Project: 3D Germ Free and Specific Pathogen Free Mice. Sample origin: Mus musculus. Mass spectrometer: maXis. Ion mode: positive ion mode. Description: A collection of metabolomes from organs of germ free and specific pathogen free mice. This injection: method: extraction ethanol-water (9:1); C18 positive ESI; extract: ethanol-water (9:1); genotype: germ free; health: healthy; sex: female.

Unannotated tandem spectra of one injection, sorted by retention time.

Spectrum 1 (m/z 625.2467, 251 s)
96.9263/1428 | 139.0751/1428
155.0689/1619 | 165.0930/2190
177.0919/1405 | 181.0496/10000
182.0517/1523 | 184.0705/1357
199.0612/2715 | 199.1128/1333
215.0139/2644 | 216.1872/1405
233.0770/2856 | 234.0734/1333
247.0554/1619 | 247.1269/1571
251.0111/1428 | 265.1406/2167
288.1845/1666 | 288.7348/1691
302.1068/1476 | 303.0331/1333
309.0075/1357 | 325.0217/1333
325.0954/2238 | 343.0990/1666
351.2063/1381 | 371.0287/1714
371.2011/1381 | 379.2216/1381
415.1128/1357 | 415.1305/1405
417.1518/2310 | 419.1720/1523
433.0947/1619 | 623.0130/1548

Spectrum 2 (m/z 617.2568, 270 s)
87.0408/413 | 95.0527/522
97.0692/522 | 115.0520/397
153.0532/428 | 175.0806/444
181.0487/592 | 185.0371/397
208.1123/413 | 221.0927/475
222.1254/522 | 227.1335/452
251.0896/436 | 256.1007/467
262.0904/631 | 267.1543/436
272.0993/397 | 279.1849/444
299.0634/467 | 301.0122/397
307.0466/436 | 317.1319/529
319.1174/475 | 331.1532/397
335.0950/545 | 337.2181/460
338.1313/413 | 349.1898/467
359.1991/514 | 377.0836/444
431.1976/498 | 437.2174/771
501.1898/452 | 507.5514/421
615.2399/1191 | 617.2542/10000

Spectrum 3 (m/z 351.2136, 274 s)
97.0242/533 | 99.0772/800
102.0895/637 | 105.0654/533
106.0642/730 | 109.0763/626
119.0847/788 | 121.0658/695
123.0412/684 | 134.0737/684
135.1161/591 | 136.9291/660
142.0185/684 | 147.0176/614
160.9863/1251 | 167.1093/556
167.1273/858 | 175.1118/707
183.0901/614 | 197.0956/672
202.0576/695 | 203.0337/545
226.1821/776 | 229.0522/533
232.0887/684 | 237.0757/637
237.1155/672 | 279.8499/545
305.0925/533 | 326.9024/684
331.0414/545 | 331.1865/892
333.1983/1193 | 341.1100/846
349.1922/1136 | 351.2137/10000

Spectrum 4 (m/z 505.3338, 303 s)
95.0819/737 | 97.1026/995
121.0648/788 | 122.0752/943
137.0966/865 | 145.0694/750
197.0091/905 | 215.0227/750
240.0940/982 | 249.1440/840
261.1093/1525 | 262.1215/801
264.1222/969 | 265.1408/788
266.2068/710 | 271.1365/710
277.0670/865 | 278.1798/865
285.1892/1072 | 290.0370/750
294.8846/801 | 299.1154/1085
303.0821/1072 | 323.2182/775
336.0624/750 | 336.1827/750
378.1967/878 | 389.1925/1098
391.2306/723 | 421.2750/723
423.0844/892 | 459.9627/737
463.2496/827 | 470.9889/723
488.2494/723 | 505.3349/10000

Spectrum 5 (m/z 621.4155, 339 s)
51.9942/823 | 98.0725/797
125.1072/891 | 134.9957/850
150.9332/904 | 155.1060/729
169.0909/1147 | 173.1317/729
206.0896/918 | 207.0954/702
209.0797/931 | 209.1573/958
215.0689/850 | 220.1359/688
229.1304/702 | 231.1475/797
233.1100/688 | 235.1509/810
245.1528/729 | 249.1529/756
252.1332/864 | 303.1572/1012
306.1241/756 | 328.2114/972
335.1877/702 | 348.1837/769
351.1909/797 | 367.1060/782
376.2076/688 | 377.2803/1188
394.2330/810 | 413.2101/945
423.2389/702 | 480.1476/918
551.2484/999 | 621.4185/10000

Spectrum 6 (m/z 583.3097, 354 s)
95.0849/1257 | 105.0715/1598
129.0147/1005 | 143.1007/1095
151.0677/1077 | 163.0711/1041
171.1055/1993 | 177.0536/1005
197.0759/988 | 200.0956/1041
211.0909/969 | 219.1168/1059
224.1476/1041 | 227.1265/1921
255.1320/1041 | 259.1606/1024
298.0742/1095 | 311.1391/1131
324.8746/1113 | 328.2081/1059
341.0877/1095 | 342.3885/1005
367.1942/1185 | 373.1951/1041
373.2450/1095 | 377.0837/1149
387.2479/1149 | 395.1991/1957
409.2206/1724 | 409.2681/1131
410.2268/1041 | 423.1942/2352
493.0438/1365 | 533.2982/1382
581.3221/1508 | 583.3097/10000

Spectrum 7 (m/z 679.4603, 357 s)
85.9667/1289 | 116.9641/1416
133.0652/1395 | 134.0139/1141
163.1145/1121 | 165.0931/1311
167.1067/1184 | 184.0716/1163
185.1212/1311 | 213.1380/1099
230.1064/1416 | 232.1606/1121
241.0405/1416 | 260.9431/1248
285.1422/1099 | 307.1564/1375
332.1926/1121 | 333.2115/1586
335.2065/1121 | 355.2076/1332
369.1207/1163 | 378.2237/1311
391.1281/1248 | 394.2756/1099
401.2173/1268 | 411.2252/1099
427.2404/1205 | 433.0118/1522
473.2564/1099 | 478.1599/1205
541.3624/1121 | 562.2625/1332
581.4233/1163 | 661.2466/1395
677.3911/1416 | 679.4617/10000

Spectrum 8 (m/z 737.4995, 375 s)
115.0372/1191 | 133.1110/1094
184.0658/1113 | 223.1312/996
237.1527/1055 | 239.1616/1113
241.1485/1035 | 242.1281/1133
263.1700/977 | 265.1019/977
275.0951/1348 | 297.0561/1250
322.1291/1016 | 335.2393/1230
341.2055/1094 | 342.8231/1035
415.2176/1133 | 437.1902/4434
438.1898/1328 | 438.2249/977
446.1862/996 | 487.3054/1328
498.0713/1035 | 512.2833/1582
512.9719/1348 | 521.3439/996
579.0149/1074 | 598.0289/1094
617.3303/1035 | 641.2854/2715
653.0729/1035 | 665.4038/1113
676.9808/1074 | 679.2325/1191
735.4952/957 | 737.5026/10000

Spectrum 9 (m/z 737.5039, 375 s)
82.9452/796 | 84.0442/968
91.0530/902 | 132.1015/676
167.0656/756 | 175.9631/676
184.0706/1300 | 223.1364/1445
241.1485/716 | 261.2194/782
267.1644/729 | 279.0657/663
288.9341/915 | 322.1826/809
325.1975/729 | 334.1847/650
354.1818/743 | 395.1800/796
397.2177/769 | 437.2499/703
438.1907/809 | 441.2453/862
456.2271/756 | 509.1880/942
513.9989/663 | 547.2430/743
548.0618/915 | 569.7678/836
589.9624/703 | 634.4774/676
641.2816/756 | 652.1385/663
652.9409/690 | 663.0574/756
735.4091/743 | 737.5016/10000

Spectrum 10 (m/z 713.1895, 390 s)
65.9886/1080 | 102.0695/1345
125.0560/1212 | 141.9427/1401
179.0032/1193 | 185.0724/1477
209.1346/1155 | 215.1247/1326
228.1265/1136 | 269.1598/1136
273.1828/1250 | 275.0950/1288
311.2305/1212 | 330.2137/1118
337.1044/9717 | 337.1494/1174
338.1071/4980 | 339.1079/1742
339.1365/1459 | 361.2347/2766
363.1528/1648 | 371.0773/1250
385.2611/1270 | 390.0948/1591
396.2753/1118 | 397.2810/1231
398.0262/1686 | 399.0752/10000
400.0808/3145 | 411.0800/1439
411.2413/1250 | 417.0869/7500
418.0847/1364 | 423.2641/1099
425.3073/1250 | 474.2644/1326

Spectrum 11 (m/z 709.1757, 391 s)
97.0987/675 | 113.0946/656
124.1219/798 | 137.1036/684
149.0638/608 | 152.0762/580
153.1272/646 | 171.1031/637
175.1230/580 | 197.1207/808
253.0372/637 | 259.1129/827
267.0526/894 | 324.2268/570
337.1039/10000 | 337.1794/789
338.1051/1730 | 338.1428/675
339.1178/608 | 341.1541/599
391.0378/665 | 393.2306/580
393.2800/798 | 395.0582/742
396.2398/637 | 399.0652/1216
399.1932/779 | 399.7057/665
410.0585/1473 | 410.1296/599
411.0450/1521 | 469.0538/703
551.3055/665 | 665.3116/665
683.2877/779 | 707.4089/599

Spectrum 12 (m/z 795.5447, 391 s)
115.0541/862 | 117.0888/1094
128.0863/929 | 134.1336/978
150.0703/796 | 155.1039/929
164.9169/812 | 189.0938/1210
207.1358/962 | 231.1721/862
293.2109/829 | 307.1829/1094
311.2341/1210 | 327.0714/962
337.1082/1327 | 338.1147/1177
343.1065/1045 | 347.2244/1094
363.1794/812 | 366.0984/1028
366.2011/978 | 380.1747/862
399.2766/995 | 410.3027/1028
416.8110/945 | 442.1644/978
450.0239/995 | 477.2727/812
479.2560/912 | 481.2617/846
564.3337/812 | 589.7260/895
611.2851/1210 | 675.5851/962
781.4323/846 | 795.5449/10000

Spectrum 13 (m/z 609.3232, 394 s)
93.0728/2000 | 127.0736/1357
167.1015/1262 | 177.0935/1262
180.1380/1500 | 183.0955/1548
191.1549/1262 | 209.1490/1453
228.0965/1285 | 237.0634/1333
247.1680/1381 | 293.1631/1238
301.1436/1476 | 337.1016/3142
337.1966/1238 | 338.1044/1262
343.2058/1405 | 351.2288/1405
365.1518/1333 | 382.1927/1238
405.6851/1214 | 407.1398/1333
417.2493/1310 | 419.0460/1310
421.2143/1619 | 422.0993/1285
437.2178/1952 | 444.1771/1500
450.2473/1214 | 458.7313/1262
471.3382/1262 | 551.3468/1476
601.0513/1262 | 606.3262/1310
607.3790/1809 | 609.3262/10000

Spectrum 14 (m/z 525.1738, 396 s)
91.0529/1046 | 105.0715/908
111.0846/947 | 131.0844/1223
150.0603/1223 | 153.0877/1460
157.0831/1262 | 163.0711/1105
170.0333/1025 | 181.1183/1065
183.1330/1025 | 184.0677/1046
185.0696/1065 | 203.1298/1085
204.0715/1183 | 205.9757/1105
209.1172/1006 | 213.0449/1262
213.1117/2072 | 217.0765/1006
259.0422/1262 | 271.1689/1124
291.1989/986 | 307.2662/1183
311.2583/1025 | 333.1060/1499
356.2008/1164 | 365.0984/1006
369.7431/927 | 373.1874/1598
381.3468/1006 | 403.1743/986
465.3110/1046 | 508.3132/908
523.3005/1164 | 525.1714/10000

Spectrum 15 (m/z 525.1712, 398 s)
89.0609/864 | 109.0617/459
123.0808/608 | 135.1137/459
147.0464/704 | 147.1163/640
151.0677/502 | 153.0876/737
161.1249/502 | 164.0881/598
164.9269/598 | 177.0087/576
179.0164/544 | 192.1785/523
198.1433/992 | 217.1585/673
223.1666/598 | 233.0738/491
243.1031/491 | 265.1761/534
282.1321/565 | 285.0445/694
315.2409/726 | 333.0949/608
362.9668/491 | 367.2132/918
368.7919/619 | 395.2467/502
407.2798/619 | 418.9276/704
437.2037/534 | 443.2764/651
447.3159/694 | 507.0858/480
520.4903/673 | 525.1753/10000

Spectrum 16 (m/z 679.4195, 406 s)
107.0860/1100 | 150.1041/1453
159.1151/1183 | 175.1411/1183
184.0703/1183 | 185.0737/1245
205.0904/1121 | 211.1198/1141
225.0025/1183 | 225.1337/1121
228.1653/1722 | 237.1489/1328
244.1736/1183 | 246.1125/1162
257.1611/1390 | 261.1130/1266
269.1595/1307 | 279.2115/1162
304.1831/1349 | 319.1423/1224
338.1057/1370 | 393.2810/1349
415.2414/1183 | 437.2521/1349
451.2639/1141 | 453.1704/1266
467.2983/1370 | 498.9983/1639
505.2656/1183 | 563.2945/1224
618.1744/1141 | 635.3632/1141
676.3646/1162 | 677.3804/1224
677.4283/1245 | 679.4171/10000

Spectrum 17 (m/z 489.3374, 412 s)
90.9961/663 | 95.0858/807
109.0659/1038 | 123.0390/620
137.1385/720 | 147.0826/822
149.1309/850 | 152.0737/822
154.9404/692 | 195.0608/720
197.1290/720 | 203.1498/648
213.1466/792 | 215.1772/620
222.2234/937 | 231.0572/894
232.0796/634 | 239.1369/864
289.0424/620 | 323.1430/1296
345.2084/720 | 356.8503/1153
365.1439/1153 | 367.1526/764
371.1668/1268 | 383.1602/1686
401.1515/1066 | 401.2251/648
411.9066/908 | 419.1744/1368
420.1809/1656 | 438.1855/922
440.1806/735 | 453.3232/1138
486.3140/864 | 489.3409/10000

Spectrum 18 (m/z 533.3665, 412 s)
107.0903/870 | 109.0700/1058
121.0647/1174 | 135.1138/812
136.9337/971 | 149.0586/3450
149.0856/1261 | 171.1030/928
175.1097/681 | 177.0934/884
179.1123/884 | 191.1191/1072
194.0903/754 | 285.0682/986
307.1340/667 | 327.6611/1029
328.1903/1014 | 329.1273/768
332.1816/782 | 351.1467/681
362.2290/681 | 367.1906/754
367.3240/971 | 390.0869/754
399.0937/710 | 403.2664/870
415.2903/681 | 425.1597/739
451.2221/971 | 451.3192/710
473.1654/913 | 473.2822/710
529.3809/782 | 531.2786/826
531.3734/942 | 533.3640/10000

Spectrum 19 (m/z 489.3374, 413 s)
107.0448/1412 | 153.0900/1276
180.1110/1093 | 187.0134/889
217.0441/889 | 217.1730/911
227.1322/1777 | 233.0766/1161
237.1640/1252 | 255.0645/1299
268.0515/1002 | 271.1032/1252
283.0475/1207 | 293.2477/911
309.1678/1389 | 322.1391/1025
328.0889/1093 | 331.1812/1048
348.7996/1025 | 363.1407/934
365.1488/1230 | 371.1743/1185
401.1793/1139 | 402.1823/980
403.1818/1344 | 419.1761/1458
423.1815/1299 | 429.2552/889
437.2053/1981 | 438.1972/934
440.9938/956 | 443.2969/956
445.1026/1276 | 465.6965/1252
472.1922/1002 | 489.3364/10000

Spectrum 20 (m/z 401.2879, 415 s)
81.0730/938 | 93.0709/677
99.9835/586 | 137.0336/781
161.0997/638 | 171.0301/820
174.0983/690 | 179.0510/534
181.0568/391 | 185.0155/508
190.1172/586 | 224.0375/729
227.0587/638 | 229.0279/312
229.0911/521 | 232.0582/495
235.0231/443 | 238.8878/521
248.1219/495 | 253.0780/547
290.1686/651 | 291.0124/534
295.7792/534 | 296.2942/2435
298.2905/599 | 300.9226/482
311.1426/495 | 313.2078/469
326.9057/677 | 338.2411/599
349.2271/716 | 349.7770/391
367.2551/391 | 367.3199/508
381.2680/781 | 401.2864/10000

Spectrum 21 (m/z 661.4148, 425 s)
69.0427/2764 | 89.0585/3269
89.0796/2764 | 102.0613/2764
121.0689/3310 | 124.0796/3192
124.0995/3230 | 133.0858/4631
133.9929/2726 | 144.0762/5253
151.0187/2646 | 155.0976/4983
164.1109/2569 | 165.0942/6229
166.0879/8488 | 168.1057/3037
177.1108/8840 | 188.1024/3037
204.1083/2998 | 221.1396/5021
226.1130/2919 | 237.1426/4049
243.1462/2764 | 244.1486/2841
245.0751/3153 | 248.2063/3076
249.1216/2687 | 265.1702/2687
276.1506/2803 | 291.2286/10000
292.2342/3814 | 365.1345/3426
408.2042/3933 | 451.2309/2803
658.9089/4087 | 659.4114/8097

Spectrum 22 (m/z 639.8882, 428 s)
85.1026/3724 | 89.0590/6704
95.0469/3459 | 115.0763/4787
124.0798/3511 | 133.0844/10000
144.0750/3565 | 146.0923/3565
147.0761/3672 | 155.1037/3830
165.0878/3830 | 166.0894/6809
168.1077/3672 | 175.0966/7502
188.1039/6120 | 219.1198/3937
219.1698/3511 | 221.1441/5426
227.1292/3404 | 229.9344/3778
242.2815/6011 | 247.1429/3830
247.2124/4470 | 248.2076/4044
291.2337/6170 | 292.2421/3404
297.2512/3352 | 333.2148/4150
334.2207/3298 | 341.0988/3298
431.9081/3459 | 451.2261/4150
495.2434/3830 | 583.0201/3724
637.3672/4096 | 639.8860/9946

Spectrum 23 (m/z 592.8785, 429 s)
89.0614/4391 | 102.0634/2991
117.0909/3036 | 122.0641/3084
133.0838/10000 | 133.1064/3224
144.0799/3272 | 155.0993/3036
161.1199/3036 | 165.0883/3504
166.1162/2943 | 167.1092/2943
177.1106/7290 | 187.0953/4206
188.1069/4531 | 194.1290/3457
209.1144/4531 | 213.1408/3597
230.1937/3364 | 242.2794/2943
265.1568/3785 | 277.1627/2896
289.1830/3737 | 289.2485/2896
291.2300/3970 | 291.2601/3036
309.1839/4764 | 334.7079/3504
350.1863/2849 | 352.1942/3316
368.1511/2896 | 482.9924/3131
496.2582/3690 | 501.1902/3364
584.8504/2896 | 592.8771/4624

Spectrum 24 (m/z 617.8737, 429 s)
89.0654/2418 | 117.0866/2983
124.0794/2500 | 127.0774/2661
133.0832/5238 | 144.0773/2579
146.0910/2338 | 147.0730/2257
149.0952/3104 | 155.1001/2782
165.0899/3183 | 167.1066/2217
168.1052/4676 | 177.1125/8144
177.1410/2297 | 182.0882/2983
200.1154/2500 | 210.1102/2540
221.1342/4594 | 233.1437/2378
247.2079/5159 | 267.1707/2418
268.1496/2661 | 291.2288/4072
292.2403/2297 | 317.2171/2338
317.2525/2619 | 333.2440/2861
352.8660/2257 | 401.2927/2458
407.2422/2701 | 445.3088/2901
533.2847/3225 | 609.3204/2540
615.4326/2500 | 617.8721/10000

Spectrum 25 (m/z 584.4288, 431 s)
53.9430/741 | 93.0364/674
107.0800/577 | 119.0457/549
119.0869/558 | 120.8440/789
121.0648/520 | 131.0640/568
133.0849/664 | 136.9361/491
142.0896/529 | 163.0739/1059
173.1399/500 | 187.0138/664
191.0917/529 | 208.1670/510
242.2839/10000 | 243.2850/2050
244.2919/500 | 251.0396/500
284.0891/520 | 289.2250/510
316.2268/500 | 363.1832/587
365.1357/934 | 368.1704/510
393.9796/568 | 395.2527/510
401.1098/471 | 407.2134/491
408.1634/481 | 509.2777/539
539.2878/616 | 552.8562/606
582.3536/577 | 584.4374/471

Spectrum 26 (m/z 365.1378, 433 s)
95.0857/906 | 105.0334/2588
106.0361/1200 | 126.0895/682
142.9938/588 | 149.1341/741
155.0419/553 | 161.9967/941
171.1056/623 | 174.2191/776
175.1597/553 | 179.0005/706
200.7824/271 | 240.1277/565
243.0969/1600 | 247.0867/659
257.1900/588 | 267.0570/600
277.0932/447 | 287.7729/318
324.3375/424 | 324.8461/494
327.1862/541 | 343.2352/471
345.2057/529 | 362.0133/282
365.1356/10000

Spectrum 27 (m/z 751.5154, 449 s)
113.0037/981 | 123.1162/1019
125.0937/926 | 134.0921/1351
155.1459/870 | 163.0712/981
215.1392/1222 | 233.1195/1055
245.1393/981 | 250.8537/1093
261.0348/1000 | 270.8680/1407
273.1236/908 | 304.2597/1000
313.2080/1185 | 405.2647/981
410.2018/908 | 415.2417/1278
422.2218/963 | 452.2657/1019
462.3017/1371 | 478.3163/963
491.1127/926 | 507.1444/926
511.2038/889 | 524.1296/870
527.0372/1019 | 541.7786/1222
545.3564/908 | 556.5405/1148
643.4564/963 | 647.0162/1019
653.3165/908 | 679.3877/870
692.3818/1000 | 751.5201/10000

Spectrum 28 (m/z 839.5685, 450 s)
80.9478/1432 | 121.0276/1168
133.0881/1035 | 177.1147/925
183.1043/1234 | 224.1984/1057
267.1546/1652 | 274.0970/947
291.2026/1146 | 316.9801/1123
323.2539/1366 | 349.3797/925
369.1742/969 | 371.2587/1035
391.6669/1013 | 400.2901/1344
413.3038/1322 | 459.3745/1035
468.8772/991 | 483.3509/1234
493.3092/969 | 519.8290/1564
527.2336/1057 | 570.2898/991
601.5096/1454 | 610.3172/1101
651.5397/991 | 653.5556/991
677.2963/947 | 721.4698/1057
739.1980/1079 | 745.0410/1035
784.5749/1212 | 809.1974/925
836.6306/991 | 839.5701/10000

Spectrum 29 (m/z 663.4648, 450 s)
125.0893/717 | 133.0858/648
135.0781/855 | 136.0582/814
143.0818/1062 | 164.9296/635
169.0977/717 | 170.0205/648
184.0727/2620 | 192.0905/690
197.0091/717 | 198.1323/773
223.1431/1048 | 231.1147/773
239.1401/773 | 245.1346/773
263.8250/648 | 267.1936/717
273.1532/676 | 287.1765/704
335.2138/662 | 336.2191/731
359.2088/800 | 365.1313/855
409.3087/800 | 431.4376/993
457.0427/717 | 458.2887/676
478.2844/745 | 505.2885/883
619.3421/731 | 620.3369/635
629.3943/662 | 661.3799/1158
661.4255/745 | 663.4636/10000

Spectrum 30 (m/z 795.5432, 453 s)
89.0609/1116 | 106.9011/778
109.0285/676 | 118.1148/925
119.0890/1116 | 133.0834/720
154.0953/705 | 155.8176/690
189.1022/661 | 195.1135/705
233.1498/749 | 255.1093/793
256.2663/925 | 281.0682/807
308.1590/764 | 354.2265/793
389.1961/705 | 401.2609/851
411.2532/940 | 415.3348/925
428.1734/661 | 487.3095/807
521.3345/661 | 541.2327/866
625.3571/646 | 650.3779/661
719.3355/720 | 750.3512/940
781.5613/911 | 789.2977/705
792.5930/646 | 793.3294/734
793.4302/925 | 793.5158/690
793.5814/661 | 795.5400/10000

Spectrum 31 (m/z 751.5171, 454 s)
134.0924/520 | 137.1315/538
162.0524/547 | 207.1329/502
210.9005/648 | 219.1405/629
221.1372/629 | 228.0664/675
235.1665/566 | 283.0312/547
289.1404/465 | 289.1831/575
326.2090/547 | 332.7507/493
337.1965/611 | 405.1727/502
417.2208/557 | 417.7488/475
428.1653/529 | 449.3366/520
475.8197/475 | 502.9095/456
521.3936/511 | 522.2245/520
548.3247/465 | 563.0261/456
564.2909/465 | 659.4330/538
663.3285/611 | 673.0967/511
680.5955/475 | 694.4808/465
695.4451/511 | 732.5275/465
749.5620/520 | 751.5172/10000

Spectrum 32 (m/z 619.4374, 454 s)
107.0491/759 | 115.0862/919
119.0857/919 | 149.0249/879
150.1018/999 | 155.0295/972
162.0524/719 | 163.1144/772
189.1593/786 | 191.0751/746
195.0663/786 | 200.8895/719
224.1359/852 | 230.2270/812
255.2141/612 | 263.0522/706
305.1133/1092 | 315.2306/692
319.2226/839 | 325.1257/639
343.2132/666 | 351.1803/826
401.2132/639 | 415.9753/626
444.3321/852 | 450.2472/746
453.3443/746 | 485.2318/626
513.0077/626 | 565.2026/652
580.3165/666 | 597.3969/879
614.2570/839 | 617.3199/679
617.4268/772 | 619.4386/10000

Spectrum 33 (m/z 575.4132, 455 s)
102.0695/817 | 105.0308/544
133.0881/1281 | 139.1103/433
140.0638/565 | 149.0564/625
151.0336/585 | 207.0957/464
221.1550/605 | 242.2919/423
245.1501/605 | 251.1214/746
253.0340/504 | 265.1439/433
321.2412/575 | 337.0958/534
338.1353/555 | 349.2422/605
361.2233/433 | 368.2275/474
371.1782/595 | 399.4631/585
401.2610/756 | 406.2698/837
425.1515/464 | 427.8568/494
449.3156/453 | 472.4349/453
511.2712/696 | 525.8923/474
572.4136/443 | 572.6989/625
573.1890/514 | 573.3847/988
573.6841/656 | 575.4132/10000

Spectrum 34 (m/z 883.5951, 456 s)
91.0549/1418 | 128.1537/1418
159.0901/1116 | 175.1123/1070
178.1160/1418 | 189.1155/1442
220.9865/1163 | 223.1430/1581
227.1277/1186 | 278.2161/1209
284.2766/1558 | 307.1334/1070
316.2973/1279 | 345.2120/1465
350.2496/1302 | 377.1723/1093
386.1550/1140 | 401.2091/1070
405.2308/1279 | 427.1663/1116
483.2677/1418 | 487.1735/1140
538.2863/1395 | 553.3701/1163
577.3369/1209 | 617.3152/1163
625.5162/1930 | 626.6801/1395
728.1384/1070 | 770.4902/1186
786.6082/1209 | 829.4700/1116
861.5426/1326 | 863.7028/1116
880.4622/1140 | 883.5950/10000

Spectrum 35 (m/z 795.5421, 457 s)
89.0572/527 | 131.0891/425
141.1670/484 | 143.1103/518
175.0361/416 | 177.1133/408
178.1108/459 | 184.0705/637
215.1072/467 | 221.0752/544
253.0341/586 | 307.2874/476
333.2078/442 | 374.9563/484
385.1988/467 | 386.1786/442
386.2333/569 | 405.3529/476
415.3067/425 | 421.2461/399
429.0996/416 | 465.2943/399
481.2555/476 | 539.3893/425
562.7764/450 | 571.2016/442
606.3997/501 | 609.3207/433
610.0963/442 | 629.2906/416
637.2945/578 | 679.2895/467
686.8018/425 | 744.3684/408
793.4442/510 | 795.5472/10000

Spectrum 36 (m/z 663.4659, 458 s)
113.0588/300 | 133.0864/305
145.0934/300 | 147.1166/326
165.0575/332 | 173.1060/406
184.0761/321 | 184.1031/332
195.0999/289 | 204.1486/278
263.2831/284 | 275.1975/348
289.1847/284 | 299.2016/294
365.2776/332 | 378.7809/342
382.1543/284 | 385.1679/289
392.1474/374 | 423.3628/348
429.2689/294 | 433.9355/316
451.3156/284 | 514.3284/300
516.6708/316 | 531.7534/417
548.2391/364 | 557.3669/364
581.7307/305 | 638.2188/337
659.8168/294 | 660.0977/353
661.3923/444 | 661.4388/326
661.5112/359 | 663.4652/10000

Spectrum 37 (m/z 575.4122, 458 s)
135.0858/304 | 163.0791/482
167.0658/364 | 181.1187/327
193.0285/490 | 217.1427/527
224.1124/423 | 237.0607/379
247.0339/312 | 247.0933/304
249.1097/327 | 253.1387/371
272.1458/312 | 285.0250/416
293.2281/438 | 294.9940/401
301.1474/386 | 303.1031/423
305.1380/334 | 349.2575/341
360.2120/364 | 369.2509/312
385.1738/349 | 449.7671/312
454.9335/349 | 479.9312/431
491.3205/482 | 498.2226/319
529.1254/349 | 536.0756/364
545.6265/349 | 550.8254/379
569.3271/304 | 573.3670/542
573.4114/869 | 575.4122/10000

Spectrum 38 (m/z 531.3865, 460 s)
95.0819/567 | 109.1054/389
115.0180/482 | 133.0285/355
134.0944/398 | 134.9475/525
149.0565/440 | 164.9271/338
164.9475/347 | 171.1135/584
184.0652/516 | 189.0801/474
193.1195/321 | 201.0248/525
253.1384/465 | 262.1358/482
274.0410/372 | 301.0023/338
329.2067/406 | 332.3665/457
346.2027/364 | 349.0937/465
382.9976/389 | 386.2607/440
417.2291/381 | 423.3583/338
440.2479/372 | 451.5390/372
455.7433/364 | 457.6889/364
483.1762/499 | 488.3679/406
494.1794/372 | 529.3719/710
529.6693/465 | 531.3859/10000

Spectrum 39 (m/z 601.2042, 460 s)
121.0998/1155 | 125.0982/1155
133.0904/1721 | 133.1684/1285
139.0329/1198 | 148.8600/1591
149.0613/1460 | 162.9952/1024
163.0764/2332 | 164.0832/1089
183.1063/1263 | 193.0808/1263
225.9759/1177 | 233.0781/2244
234.0770/1089 | 259.9455/1938
301.1368/3159 | 319.1534/1155
347.2391/1220 | 377.1613/1024
381.0927/3660 | 381.1520/1329
382.0872/1220 | 385.1832/1111
393.0805/1133 | 409.1157/1372
411.1971/1111 | 455.1748/1285
477.2215/1394 | 479.1698/4465
480.2443/1743 | 545.3845/1024
556.3672/1133 | 585.3076/1307
597.6838/1198 | 601.2056/10000

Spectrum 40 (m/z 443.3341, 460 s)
109.0639/718 | 130.9980/855
137.0966/870 | 143.0842/748
176.0739/504 | 185.1239/794
187.0736/870 | 193.0532/748
197.1235/641 | 215.0169/672
238.8850/504 | 245.2342/657
255.9801/764 | 256.9638/657
261.1841/703 | 275.1247/672
304.1419/672 | 322.8573/519
323.2575/840 | 333.1643/657
341.1982/580 | 347.9767/931
361.2839/611 | 370.0838/534
383.1961/718 | 385.1753/962
385.2378/1084 | 385.2651/916
386.1669/504 | 387.1950/840
405.1529/672 | 419.6648/565
420.2881/550 | 441.2945/626
441.3215/657 | 443.3344/10000
